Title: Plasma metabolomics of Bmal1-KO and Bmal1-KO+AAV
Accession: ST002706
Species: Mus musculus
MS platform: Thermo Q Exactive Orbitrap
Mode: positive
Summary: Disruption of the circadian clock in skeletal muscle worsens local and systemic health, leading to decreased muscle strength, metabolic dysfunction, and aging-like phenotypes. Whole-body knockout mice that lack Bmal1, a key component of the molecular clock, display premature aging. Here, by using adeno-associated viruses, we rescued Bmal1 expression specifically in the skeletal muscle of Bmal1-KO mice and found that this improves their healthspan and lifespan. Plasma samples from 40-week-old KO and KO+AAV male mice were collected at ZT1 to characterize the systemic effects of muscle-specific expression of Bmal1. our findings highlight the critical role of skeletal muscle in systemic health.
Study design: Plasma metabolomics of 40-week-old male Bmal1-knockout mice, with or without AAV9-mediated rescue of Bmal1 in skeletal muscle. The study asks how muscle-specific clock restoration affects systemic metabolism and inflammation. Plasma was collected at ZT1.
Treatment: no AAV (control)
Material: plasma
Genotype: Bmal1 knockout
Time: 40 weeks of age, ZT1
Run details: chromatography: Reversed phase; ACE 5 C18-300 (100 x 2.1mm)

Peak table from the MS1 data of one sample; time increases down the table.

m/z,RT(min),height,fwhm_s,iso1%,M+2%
91.006,0.06,5.8e5,1,-,-
99.969,0.06,4.8e5,1,-,-
160.964,0.06,2.2e5,1,-,-
359.165,0.06,9.3e5,1,-,-
138.980,0.06,9.3e5,1,-,-
197.000,0.06,9.3e5,1,-,-
223.988,0.06,8.9e5,1,-,-
157.973,0.06,8.9e5,1,-,-
107.518,0.06,8.8e5,1,-,-
119.025,0.06,8.4e5,1,-,-
147.976,0.06,8.2e5,1,-,-
506.359,0.06,7.6e5,1,-,-
228.195,0.06,7.3e5,1,-,-
147.476,0.06,6.9e5,1,-,-
101.012,0.06,6.8e5,1,-,-
118.028,0.06,6.0e5,1,-,-
113.518,0.06,5.9e5,1,-,-
337.165,0.06,4.9e5,1,-,-
430.378,0.06,4.9e5,1,-,-
102.509,0.06,4.7e5,1,-,-
88.076,0.06,4.7e5,1,-,-
77.001,0.06,4.6e5,1,-,-
137.987,0.06,4.6e5,1,-,-
185.982,0.06,4.5e5,1,-,-
163.965,0.06,4.3e5,1,-,-
417.739,0.06,4.3e5,1,-,-
226.179,0.06,4.2e5,1,-,-
79.997,0.06,4.1e5,1,-,-
147.951,0.06,3.6e5,1,-,-
244.190,0.06,3.4e5,1,-,-
119.523,0.06,3.3e5,1,-,-
502.327,0.06,2.9e5,1,-,-
129.978,0.06,1.9e5,1,-,-
247.165,0.06,1.8e5,1,-,-
135.969,0.06,1.8e5,1,-,-
190.977,0.06,1.7e5,1,-,-
116.529,0.06,1.7e5,1,-,-
106.520,0.06,1.6e5,1,-,-
199.000,0.06,1.5e5,1,-,-
211.168,0.06,1.1e5,1,-,-
810.598,0.06,7.2e5,1,57,29
782.565,0.06,6.4e5,1,42,-
101.071,0.06,5.3e5,1,-,-
120.015,0.06,4.5e5,1,-,-
784.582,0.06,4.5e5,1,73,-
125.071,0.06,3.3e5,1,-,-
205.016,0.06,3.3e5,1,-,-
250.177,0.06,3.0e5,1,-,-
432.263,0.06,2.7e5,1,-,-
228.007,0.06,2.2e5,1,-,-
418.246,0.06,2.2e5,1,-,-
422.763,0.06,1.3e5,1,-,-
102.091,0.07,3.3e5,2,-,-
74.060,0.07,2.7e5,1,-,-
108.081,0.07,2.6e5,1,-,-
116.107,0.07,1.9e5,1,-,-
97.076,0.07,1.6e5,1,-,-
128.107,0.07,1.5e5,1,-,-
94.065,0.07,1.4e5,1,-,-
130.086,0.07,1.2e5,1,-,-
143.039,0.07,8.4e5,4,-,-
81.521,0.07,5.2e5,1,-,-
130.521,0.07,5.1e5,1,-,-
147.970,0.07,3.7e5,1,-,-
162.998,0.07,2.8e5,6,-,-
156.975,0.07,1.8e5,1,-,-
94.546,0.07,1.4e5,1,-,-
167.012,0.07,5.5e5,2,-,-
119.014,0.07,4.4e5,2,-,-
195.993,0.07,3.7e5,3,-,-
165.982,0.07,3.6e5,3,-,-
149.956,0.07,2.9e5,2,-,-
102.536,0.07,2.5e5,1,-,-
282.909,0.07,2.4e5,1,-,-
91.028,0.07,2.1e5,4,-,-
346.008,0.07,2.1e5,1,-,-
83.536,0.07,1.9e5,6,-,-
95.044,0.07,1.8e5,1,-,-
276.896,0.07,1.8e5,1,-,-
241.883,0.07,1.8e5,1,-,-
73.532,0.07,1.5e5,1,-,-
249.969,0.07,1.5e5,2,-,-
167.998,0.07,1.1e5,2,-,-
156.966,0.08,5.5e5,3,-,-
169.997,0.08,4.8e5,2,-,-
128.971,0.08,4.5e5,2,-,-
169.977,0.08,4.0e5,2,11,-
208.943,0.08,2.3e5,2,-,-
178.990,0.08,2.1e5,3,-,-
197.992,0.08,1.3e5,2,-,-
275.888,0.08,1.1e5,1,-,-
125.964,0.08,1.3e5,4,-,-
226.953,0.08,1.3e5,4,-,-
236.938,0.08,1.2e5,31,-,-
126.972,0.08,1.1e5,6,-,-
176.971,0.09,8.1e5,31,-,-
144.065,0.11,1.5e5,10,-,-
186.956,0.12,4.9e5,32,-,-
145.049,0.12,1.8e5,24,-,-
120.024,0.14,6.6e5,28,-,-
